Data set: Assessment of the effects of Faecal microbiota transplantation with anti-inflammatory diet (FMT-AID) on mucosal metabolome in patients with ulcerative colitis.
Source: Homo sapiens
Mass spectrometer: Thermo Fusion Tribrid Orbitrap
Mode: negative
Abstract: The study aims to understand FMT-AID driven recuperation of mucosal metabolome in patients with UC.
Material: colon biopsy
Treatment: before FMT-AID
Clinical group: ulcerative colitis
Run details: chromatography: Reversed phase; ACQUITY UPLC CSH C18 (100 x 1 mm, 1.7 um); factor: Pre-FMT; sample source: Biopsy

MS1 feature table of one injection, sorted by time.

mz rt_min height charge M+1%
162.0771 6.14 5.4e3 - -
220.0649 6.17 9.7e4 1 9
174.9514 6.17 1.7e4 - -
219.9516 6.17 1.5e4 - -
443.8656 6.17 1.1e4 - -
221.0103 6.17 9.4e3 - -
197.9632 6.17 8.0e3 - -
427.8586 6.17 6.5e3 - -
205.9327 6.17 6.5e3 - -
152.0828 6.17 6.4e3 - -
175.9594 6.20 4.4e4 - -
146.9232 6.20 3.7e4 - -
678.3585 6.20 1.8e4 - -
172.0615 6.20 7.8e3 - -
330.0655 6.20 7.8e3 - -
411.1273 6.23 1.8e4 - -
116.9146 6.23 9.5e3 - -
116.9314 6.23 8.7e3 - -
476.5579 6.23 7.4e3 - -
90.9940 6.26 5.0e4 - -
211.0612 6.26 3.3e4 - -
500.3094 6.26 2.2e4 - -
177.9570 6.26 1.8e4 - -
169.0142 6.26 1.8e4 - -
246.0385 6.26 1.6e4 - -
89.0151 6.26 1.4e4 - -
564.3154 6.26 1.3e4 - -
201.0769 6.26 1.2e4 - -
242.1763 6.26 1.0e4 - -
112.9724 6.26 1.0e4 - -
150.9826 6.26 9.1e3 - -
333.5442 6.26 6.0e3 - -
413.2408 6.29 9.3e4 1 22
91.0132 6.29 3.2e4 - -
119.9468 6.29 2.7e4 - -
233.1032 6.29 2.5e4 - -
763.3569 6.29 1.3e4 2 71
490.8175 6.29 7.6e3 - -
205.0871 6.29 6.3e3 - -
161.0818 6.29 5.5e3 - -
293.1145 6.32 8.2e4 - -
206.9727 6.32 4.2e4 - -
146.9232 6.32 3.2e4 - -
339.0481 6.32 2.5e4 - -
237.9078 6.32 8.2e3 - -
169.9917 6.35 8.6e4 - -
252.0879 6.35 7.2e4 1 12
126.0018 6.35 3.7e4 - -
237.9793 6.35 2.4e4 - -
104.9537 6.35 2.3e4 - -
576.8641 6.35 1.4e4 - -
89.0257 6.35 1.4e4 - -
222.9490 6.35 9.8e3 - -
89.0264 6.35 9.5e3 - -
524.9395 6.35 7.9e3 - -
462.0670 6.35 6.7e3 - -
155.0713 6.35 6.3e3 - -
372.9016 6.38 4.0e4 - -
414.2137 6.38 1.9e4 - -
305.0182 6.38 8.7e3 - -
246.9365 6.38 8.6e3 - -
134.8648 6.38 8.3e3 - -
324.8824 6.38 7.5e3 - -
354.9573 6.38 6.8e3 - -
240.0515 6.38 6.5e3 - -
109.0293 6.38 6.5e3 - -
193.9519 6.41 1.1e4 - -
263.1039 6.41 1.1e4 - -
242.0671 6.41 1.1e4 - -
327.9213 6.41 6.9e3 - -
374.9067 6.41 6.3e3 - -
221.0304 6.41 4.8e3 - -
218.9824 6.44 2.2e4 - -
112.9990 6.44 2.0e4 - -
148.0403 6.44 1.2e4 - -
73.0293 6.44 8.8e3 - -
174.9605 6.44 8.7e3 - -
113.0606 6.44 8.6e3 - -
292.9869 6.44 6.5e3 - -
227.1290 6.44 6.1e3 - -
288.9367 6.44 5.9e3 - -
316.8876 6.44 5.6e3 - -
91.0132 6.47 4.3e4 - -
251.0675 6.47 1.9e4 - -
176.9603 6.47 1.9e4 - -
132.8677 6.47 1.3e4 - -
231.8714 6.47 7.6e3 - -
116.9424 6.47 7.5e3 - -
292.4625 6.47 5.6e3 - -
90.9949 6.50 2.6e4 - -
606.0748 6.50 2.2e4 - -
180.0302 6.50 2.1e4 - -
196.9849 6.50 1.2e4 - -
286.9699 6.50 1.1e4 - -
241.0654 6.50 1.1e4 - -
204.9667 6.50 6.6e3 - -
872.4856 6.53 2.0e4 - -
421.8836 6.53 1.2e4 - -
137.0355 6.53 7.7e3 - -
146.9232 6.56 3.4e4 - -
316.5319 6.56 1.2e4 - -
184.9930 6.56 7.9e3 - -
336.8908 6.56 7.2e3 - -
164.0716 6.56 6.8e3 - -
84.9905 6.56 6.7e3 - -
210.0408 6.59 7.6e4 1 13
421.0131 6.59 2.6e4 - -
173.1183 6.59 7.5e3 - -
150.9824 6.59 7.0e3 - -
225.0171 6.59 6.2e3 - -
279.8568 6.59 5.6e3 - -
312.1567 6.62 8.2e4 - -
758.8696 6.62 2.5e4 2 86
194.0511 6.62 1.1e4 - -
194.0395 6.62 9.1e3 - -
127.0035 6.62 7.6e3 - -
172.0615 6.62 6.4e3 - -
173.5383 6.65 2.4e4 - -
233.1032 6.65 1.1e4 - -
237.0617 6.65 9.1e3 - -
292.0441 6.65 9.0e3 - -
476.5581 6.65 7.9e3 - -
145.9416 6.65 6.8e3 - -
283.9135 6.65 6.1e3 - -
650.7916 6.67 4.9e4 2 53
146.9232 6.67 4.2e4 - -
138.9801 6.67 1.3e4 - -
141.0556 6.67 1.2e4 - -
261.1246 6.67 1.1e4 - -
406.9560 6.67 8.9e3 - -
116.9311 6.67 8.7e3 - -
91.0131 6.70 4.5e4 - -
112.9990 6.70 2.3e4 - -
402.1342 6.70 1.5e4 - -
819.3924 6.70 1.4e4 - -
194.0417 6.70 1.3e4 - -
198.0408 6.70 6.3e3 - -
302.8993 6.70 5.6e3 - -
324.0040 6.73 3.3e4 - -
330.0210 6.73 2.6e4 - -
232.9148 6.73 2.1e4 - -
256.0803 6.73 1.8e4 - -
194.0407 6.73 1.3e4 - -
398.0083 6.73 8.8e3 - -
150.9825 6.73 8.0e3 - -
193.0381 6.73 7.6e3 - -
149.0243 6.76 4.6e4 - -
376.1516 6.76 2.3e4 - -
332.1255 6.76 2.0e4 - -
252.0047 6.76 1.5e4 - -
342.1672 6.76 1.1e4 - -
169.0870 6.76 9.3e3 - -
520.9105 6.76 7.9e3 - -
388.9510 6.76 7.6e3 - -
228.1242 6.76 6.1e3 - -
91.0990 6.76 5.7e3 - -
433.8718 6.76 5.4e3 - -
458.0777 6.79 1.6e4 - -
325.5374 6.79 1.5e4 - -
199.0070 6.79 1.3e4 - -
89.0337 6.79 1.2e4 - -
194.0755 6.79 1.1e4 - -
118.0409 6.79 9.0e3 - -
502.1181 6.79 8.7e3 - -
197.9632 6.79 6.8e3 - -
276.9686 6.79 6.4e3 - -
249.9640 6.79 6.3e3 - -
297.0364 6.79 5.8e3 - -
338.9686 6.82 2.8e4 - -
391.9915 6.82 1.4e4 - -
743.4067 6.85 3.8e4 1 33
715.8012 6.85 2.1e4 - -
222.9502 6.85 1.2e4 - -
194.0525 6.85 1.0e4 - -
160.8926 6.85 7.0e3 - -
259.1301 6.88 3.0e4 - -
241.1195 6.88 2.8e4 - -
194.9059 6.88 2.7e4 - -
413.2046 6.88 2.0e4 - -
293.9713 6.88 1.8e4 - -
243.1716 6.88 1.7e4 - -
112.9990 6.88 1.7e4 - -
215.0926 6.88 9.7e3 - -
150.0559 6.91 6.5e4 - -
136.8916 6.91 1.3e4 - -
150.9827 6.91 7.8e3 - -
240.9030 6.91 7.6e3 - -
240.0515 6.91 7.1e3 - -
244.9479 6.91 6.9e3 - -
288.9367 6.91 6.5e3 - -
488.1712 6.94 2.4e4 - -
91.0136 6.94 2.2e4 - -
463.1838 6.94 1.1e4 - -
89.0151 6.94 1.1e4 - -
203.0925 6.94 1.1e4 - -
327.8594 6.94 7.8e3 - -
123.0279 6.94 7.1e3 - -
195.0430 6.94 7.0e3 - -
458.5793 6.94 6.3e3 - -
194.0511 6.97 1.5e4 - -
221.0104 6.97 9.8e3 - -
194.0169 6.97 9.4e3 - -
174.9604 6.97 8.6e3 - -
112.0038 6.97 7.6e3 - -
524.9393 6.97 6.1e3 - -
91.0131 7.00 4.6e4 - -
90.9945 7.00 3.3e4 - -
154.0145 7.00 2.2e4 - -
652.2954 7.00 1.5e4 - -
112.9879 7.00 1.2e4 - -
379.0505 7.00 6.9e3 - -
132.0123 7.00 6.4e3 - -
100.0038 7.03 6.1e3 - -
200.0564 7.03 4.9e3 - -
363.1200 7.06 9.4e4 1 39
91.0128 7.06 4.2e4 - -
256.9553 7.06 3.4e4 - -
394.1622 7.06 2.1e4 - -
406.1358 7.06 1.8e4 - -
256.0763 7.06 1.3e4 - -
134.8647 7.06 5.8e3 - -
440.8891 7.09 2.8e4 - -
358.1986 7.09 1.6e4 - -
330.2037 7.09 1.3e4 - -
324.5294 7.09 1.3e4 - -
379.9220 7.09 6.8e3 - -
190.0509 7.09 6.8e3 - -
644.8515 7.09 6.2e3 - -
241.0654 7.12 5.1e4 - -
90.9939 7.15 4.2e4 - -
731.8327 7.15 2.5e4 2 54
233.0068 7.15 1.2e4 - -
160.9392 7.15 8.2e3 - -
109.0293 7.15 6.7e3 - -
257.0070 7.15 6.5e3 - -
156.8948 7.15 6.4e3 - -
197.9632 7.15 6.3e3 - -
160.0437 7.15 5.8e3 - -
309.0529 7.15 5.5e3 - -
215.9218 7.18 2.1e4 - -
193.0142 7.18 2.0e4 - -
376.1516 7.18 1.1e4 - -
177.0556 7.18 7.3e3 - -
213.1133 7.18 7.2e3 - -
164.0716 7.18 7.0e3 - -
163.9413 7.18 6.7e3 - -
225.0171 7.18 5.3e3 - -
90.9945 7.21 3.7e4 - -
112.9990 7.21 1.8e4 - -
306.9377 7.21 1.5e4 - -
184.9930 7.21 6.8e3 - -
139.0148 7.21 6.6e3 - -
140.0352 7.24 1.6e4 - -
257.1032 7.24 1.1e4 - -
478.2672 7.24 7.0e3 - -
161.0818 7.24 6.2e3 - -
292.9869 7.24 5.8e3 - -
170.9443 7.24 5.5e3 - -
178.9490 7.27 2.8e4 - -
310.1411 7.27 2.5e4 - -
216.0490 7.27 1.0e4 - -
246.9681 7.27 9.7e3 - -
174.9604 7.27 8.8e3 - -
267.0723 7.27 7.2e3 - -
374.9066 7.27 6.3e3 - -
115.9228 7.27 5.7e3 - -
460.2416 7.30 4.5e4 - -
199.0588 7.30 2.9e4 - -
145.0505 7.30 2.3e4 - -
495.2100 7.30 2.0e4 - -
256.0287 7.30 1.1e4 - -
181.0506 7.30 8.9e3 - -
196.0615 7.30 7.2e3 - -
292.4624 7.30 6.2e3 - -
280.1039 7.30 5.3e3 - -
377.1356 7.33 6.4e4 1 20
696.3580 7.33 2.2e4 - -
520.9105 7.33 9.1e3 - -
91.0990 7.33 5.8e3 - -
68.9955 7.33 5.6e3 - -
744.3905 7.36 1.8e4 - -
167.0349 7.36 9.7e3 - -
448.1463 7.36 8.0e3 - -
139.0399 7.36 7.6e3 - -
314.8740 7.36 6.2e3 - -
436.8773 7.36 6.1e3 - -
146.9232 7.38 4.1e4 - -
174.0020 7.38 2.9e4 - -
243.1352 7.38 1.1e4 - -
153.0556 7.38 6.8e3 - -
162.0488 7.38 6.8e3 - -
201.9062 7.38 5.2e3 - -
277.1559 7.41 2.4e4 - -
845.8871 7.41 2.2e4 - -
203.0925 7.41 1.7e4 - -
391.1989 7.41 1.1e4 - -
162.9338 7.41 7.7e3 - -
421.8836 7.41 7.6e3 - -
320.8865 7.41 7.4e3 - -
257.9191 7.41 6.1e3 - -
208.0615 7.44 8.1e4 - -
436.1728 7.44 2.2e4 - -
438.5667 7.44 1.7e4 - -
258.0443 7.44 1.1e4 - -
137.0355 7.44 7.7e3 - -
130.9835 7.44 6.6e3 - -
248.1042 7.47 2.2e4 - -
172.0978 7.47 2.2e4 - -
458.8618 7.47 1.0e4 - -
205.0870 7.47 7.1e3 - -
240.0337 7.47 6.9e3 - -
171.9863 7.47 6.8e3 - -
254.9171 7.47 6.0e3 - -
192.0666 7.50 1.5e4 - -
174.0560 7.50 9.3e3 - -
379.0505 7.50 7.3e3 - -
393.1234 7.50 6.3e3 - -
134.9217 7.50 6.2e3 - -
90.9941 7.53 4.5e4 - -
275.1039 7.53 3.4e4 - -
473.2255 7.53 3.4e4 - -
228.9603 7.53 1.7e4 - -
240.0515 7.53 9.2e3 - -
112.9726 7.53 8.6e3 - -
472.2780 7.53 8.1e3 - -
437.8485 7.53 7.5e3 - -
173.1183 7.53 7.2e3 - -
351.9049 7.53 6.6e3 - -
174.9306 7.53 6.4e3 - -
319.0955 7.56 5.0e4 - -
340.2243 7.56 1.7e4 - -
321.0926 7.56 1.6e4 - -
346.1146 7.56 1.4e4 - -
458.2622 7.56 1.4e4 - -
314.1149 7.56 1.2e4 - -
224.9994 7.56 7.6e3 - -
147.0450 7.56 7.4e3 - -
166.0145 7.56 6.1e3 - -
91.0129 7.59 4.5e4 - -
247.1189 7.59 4.4e4 - -
514.2997 7.59 3.7e4 - -
209.0456 7.59 2.9e4 - -
525.2358 7.59 2.1e4 - -
233.0432 7.59 1.2e4 - -
211.9181 7.59 1.1e4 - -
112.9831 7.59 1.1e4 - -
261.1346 7.59 8.5e3 - -
545.2944 7.62 1.7e4 - -
271.9295 7.62 1.0e4 - -
305.0182 7.62 8.9e3 - -
172.0615 7.62 7.2e3 - -
213.1133 7.62 6.8e3 - -
198.9227 7.62 6.3e3 - -
359.8715 7.62 5.8e3 - -
616.3316 7.65 8.1e4 1 31
359.1251 7.65 7.1e4 1 23
204.0666 7.65 7.0e4 - -
441.2356 7.65 2.5e4 - -
544.2032 7.65 2.1e4 2 35
368.8898 7.65 1.3e4 - -
130.9288 7.65 9.3e3 - -
644.8516 7.65 7.5e3 - -
395.9088 7.65 5.9e3 - -
283.1189 7.68 6.3e4 1 16
674.3736 7.68 4.5e4 - -
206.0822 7.68 2.2e4 - -
228.1242 7.68 9.6e3 - -
242.9760 7.68 7.5e3 - -
379.9220 7.68 6.9e3 - -
339.8779 7.68 6.3e3 - -
181.9917 7.71 2.7e4 - -
292.9869 7.71 7.6e3 - -
358.1987 7.71 7.5e3 - -
203.0866 7.71 7.2e3 - -
163.0611 7.71 6.4e3 - -
142.9248 7.71 5.9e3 - -
127.0035 7.71 5.6e3 - -
91.0128 7.74 4.1e4 - -
247.0825 7.74 2.7e4 - -
514.8935 7.74 2.6e4 - -
251.0538 7.74 1.6e4 - -
349.9067 7.74 1.3e4 - -
184.0979 7.74 8.1e3 - -
144.0454 7.77 9.1e4 - -
254.0494 7.77 7.1e4 1 14
338.1724 7.77 4.0e4 - -
135.0450 7.77 1.7e4 - -
247.0225 7.77 1.6e4 - -
342.2401 7.77 1.1e4 - -
322.0369 7.77 9.5e3 - -
243.1239 7.77 6.1e3 - -
195.0640 7.80 3.3e4 - -
452.9230 7.80 1.7e4 - -
189.0768 7.80 1.1e4 - -
116.9311 7.80 8.9e3 - -
122.9754 7.80 6.1e3 - -
160.0437 7.80 6.1e3 - -
139.0148 7.80 5.9e3 - -
724.3258 7.83 5.8e4 - -
270.0961 7.83 5.1e4 - -
